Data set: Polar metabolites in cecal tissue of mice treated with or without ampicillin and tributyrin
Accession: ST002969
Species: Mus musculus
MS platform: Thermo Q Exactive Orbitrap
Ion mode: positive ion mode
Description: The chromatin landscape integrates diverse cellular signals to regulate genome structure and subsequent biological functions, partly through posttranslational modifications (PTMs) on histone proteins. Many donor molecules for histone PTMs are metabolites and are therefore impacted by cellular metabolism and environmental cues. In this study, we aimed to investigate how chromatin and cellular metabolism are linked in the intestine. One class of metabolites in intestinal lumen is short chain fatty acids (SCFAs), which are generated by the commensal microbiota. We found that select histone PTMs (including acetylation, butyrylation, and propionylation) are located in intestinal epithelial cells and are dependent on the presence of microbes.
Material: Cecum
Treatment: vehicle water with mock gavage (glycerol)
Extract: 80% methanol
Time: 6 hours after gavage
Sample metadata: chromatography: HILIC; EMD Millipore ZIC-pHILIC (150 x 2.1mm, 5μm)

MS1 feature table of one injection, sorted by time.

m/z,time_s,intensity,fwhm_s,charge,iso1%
299.161,140,5.3e4,9,-,-
714.542,141,6.6e5,18,1,41
731.575,141,4.3e5,18,-,-
842.590,141,3.2e5,7,-,-
113.060,142,3.7e5,14,-,-
219.123,142,3.0e5,12,1,9
307.248,142,2.7e5,13,1,15
236.149,142,2.6e5,11,-,-
207.159,142,2.3e5,14,-,-
71.049,142,1.2e5,18,-,-
257.057,142,8.2e4,13,-,-
215.175,142,6.7e4,18,-,-
321.227,142,6.3e4,12,-,-
234.149,142,5.7e4,16,-,-
243.183,142,5.5e4,18,-,-
716.522,143,7.0e5,23,-,-
803.599,143,5.9e5,16,1,42
702.541,143,5.5e5,13,-,-
773.552,143,5.0e5,14,-,-
651.535,143,4.1e5,23,-,-
279.232,144,6.6e5,14,1,18
251.185,144,3.1e5,11,1,15
107.070,144,2.8e5,13,-,-
180.159,144,1.8e5,11,-,-
274.084,144,1.6e5,14,-,-
293.232,144,1.1e5,11,-,-
129.091,144,1.1e5,20,-,-
242.211,144,8.7e4,16,-,-
242.175,144,6.6e4,16,-,-
105.033,144,6.3e4,13,-,-
251.164,144,5.5e4,31,-,-
208.154,144,5.4e4,9,-,-
827.598,144,5.1e5,20,-,-
678.506,144,5.0e5,18,-,-
738.507,144,4.6e5,9,-,-
853.613,144,2.4e5,7,-,-
277.216,146,4.4e5,18,1,18
229.199,146,3.9e5,14,-,-
214.180,146,3.7e5,14,1,13
211.097,146,3.1e5,11,-,-
123.080,146,2.9e5,18,-,-
149.060,146,2.7e5,11,-,-
115.075,146,2.2e5,20,-,-
195.138,146,2.2e5,14,-,-
201.160,146,1.4e5,16,-,-
87.044,146,1.4e5,39,-,-
213.149,146,1.4e5,14,-,-
101.060,146,1.3e5,36,-,-
191.128,146,1.1e5,13,-,-
131.107,146,1.1e5,25,-,-
181.122,146,1.0e5,22,-,-
151.112,146,1.0e5,23,-,-
339.253,146,9.4e4,34,-,-
121.101,146,9.0e4,34,-,-
99.080,146,8.9e4,32,-,-
179.143,146,8.9e4,20,-,-
125.096,146,8.4e4,32,-,-
312.253,146,8.4e4,13,-,-
249.170,146,7.6e4,14,-,-
379.249,146,7.3e4,11,-,-
209.117,146,7.2e4,18,-,-
183.138,146,6.9e4,20,-,-
197.117,146,6.9e4,20,-,-
217.107,146,6.7e4,14,-,-
267.159,146,6.5e4,31,-,-
305.247,146,6.5e4,36,-,-
157.086,146,6.0e4,25,-,-
145.122,146,6.0e4,18,-,-
324.202,146,5.9e4,16,-,-
83.085,146,5.8e4,27,-,-
304.158,146,5.7e4,11,-,-
801.582,146,4.3e5,20,-,-
717.526,146,4.0e5,9,-,-
692.557,146,2.5e5,9,-,-
446.295,146,2.1e5,11,-,-
200.164,148,4.4e5,18,1,14
229.143,148,3.6e5,22,1,10
97.065,148,2.2e5,23,-,-
109.101,148,2.0e5,27,-,-
183.102,148,1.7e5,16,-,-
220.133,148,1.7e5,11,-,-
73.065,148,1.6e5,22,-,-
246.152,148,1.6e5,9,-,-
173.117,148,1.5e5,30,-,-
264.181,148,1.4e5,16,-,-
179.128,148,1.4e5,11,-,-
149.117,148,1.2e5,11,-,-
171.102,148,1.1e5,20,-,-
169.086,148,1.0e5,23,-,-
99.044,148,9.9e4,20,-,-
211.133,148,9.7e4,32,-,-
215.128,148,9.7e4,22,-,-
336.202,148,9.2e4,16,-,-
280.139,148,8.8e4,11,-,-
328.248,148,8.5e4,22,-,-
111.080,148,8.5e4,29,-,-
321.242,148,7.9e4,34,-,-
218.139,148,7.6e4,13,-,-
169.122,148,7.2e4,34,-,-
137.096,148,7.2e4,31,-,-
328.233,148,7.0e4,11,-,-
263.201,148,6.9e4,14,-,-
275.201,148,6.8e4,27,-,-
153.091,148,6.6e4,45,-,-
283.154,148,6.3e4,22,-,-
263.113,148,6.0e4,11,-,-
139.075,148,5.9e4,38,-,-
127.112,148,5.9e4,18,-,-
201.149,148,5.6e4,30,-,-
300.217,148,5.5e4,20,-,-
113.096,148,5.4e4,18,-,-
240.143,148,5.3e4,23,-,-
816.574,148,6.6e5,13,-,-
700.527,148,4.3e5,20,-,-
465.342,148,3.0e5,9,-,-
798.530,148,2.3e5,14,-,-
235.190,149,3.8e5,11,1,15
297.242,149,2.3e5,32,1,19
155.107,149,2.2e5,25,-,-
180.102,149,2.0e5,13,-,-
146.118,149,1.6e5,11,-,-
171.149,149,1.5e5,16,-,-
290.160,149,8.2e4,14,-,-
165.127,149,5.7e4,20,-,-
625.519,150,5.9e5,14,1,43
652.411,150,4.7e5,11,-,-
859.532,150,3.7e5,13,-,-
713.608,150,3.6e5,27,-,-
850.594,150,3.0e5,20,-,-
466.335,150,2.6e5,9,-,-
680.449,150,1.8e5,11,-,-
624.506,150,1.3e5,11,-,-
258.116,151,6.6e5,9,1,13
229.191,151,5.3e5,11,1,11
315.253,151,4.1e5,13,1,19
253.144,151,1.9e5,14,-,-
117.091,151,1.8e5,20,-,-
186.149,151,1.4e5,20,-,-
122.096,151,1.2e5,13,-,-
254.159,151,1.1e5,14,-,-
278.160,151,1.1e5,16,-,-
367.284,151,1.0e5,30,-,-
332.279,151,8.0e4,14,-,-
194.118,151,7.9e4,25,-,-
187.144,151,7.5e4,16,-,-
131.070,151,7.5e4,14,-,-
156.138,151,6.5e4,22,-,-
201.112,151,6.3e4,18,-,-
179.091,151,6.2e4,7,-,-
210.112,151,5.8e4,14,-,-
319.227,151,5.8e4,46,-,-
840.574,152,4.9e5,22,-,-
601.519,152,4.9e5,18,-,-
854.625,152,3.1e5,22,-,-
842.589,152,3.0e5,9,-,-
655.335,152,2.9e5,22,-,-
817.578,152,2.7e5,18,-,-
715.545,152,1.7e5,7,-,-
216.196,153,6.4e5,11,1,14
135.102,153,6.4e5,11,1,6
165.112,153,3.5e5,9,-,-
164.074,153,2.5e5,11,-,-
293.211,153,1.9e5,34,-,-
210.170,153,1.8e5,11,-,-
290.142,153,1.6e5,11,-,-
272.186,153,1.4e5,11,-,-
102.091,153,1.3e5,29,-,-
221.175,153,1.2e5,13,-,-
335.221,153,1.2e5,27,-,-
142.123,153,1.1e5,20,-,-
223.154,153,9.7e4,11,-,-
182.139,153,9.1e4,9,-,-
224.164,153,7.6e4,18,-,-
221.154,153,7.5e4,16,-,-
358.244,153,7.2e4,9,-,-
267.180,153,6.7e4,13,-,-
261.134,153,5.7e4,18,-,-
243.123,153,5.4e4,13,-,-
852.559,153,3.5e5,16,-,-
860.534,153,2.9e5,13,-,-
702.470,153,1.9e5,9,-,-
473.326,153,1.6e5,9,-,-
432.280,155,7.1e5,13,1,19
194.085,155,1.9e5,14,-,-
255.159,155,1.5e5,27,-,-
210.134,155,1.2e5,11,-,-
203.139,155,1.0e5,14,-,-
317.211,155,9.4e4,25,-,-
239.164,155,9.1e4,20,-,-
325.249,155,8.8e4,14,-,-
325.201,155,8.5e4,16,-,-
360.061,155,7.5e4,11,-,-
341.269,155,7.3e4,36,-,-
267.195,155,6.9e4,29,-,-
187.096,155,5.5e4,18,-,-
577.518,155,3.3e5,16,-,-
839.561,155,3.2e5,20,-,-
662.439,155,3.1e5,13,-,-
439.319,155,1.9e5,11,-,-
489.357,155,1.8e5,11,-,-
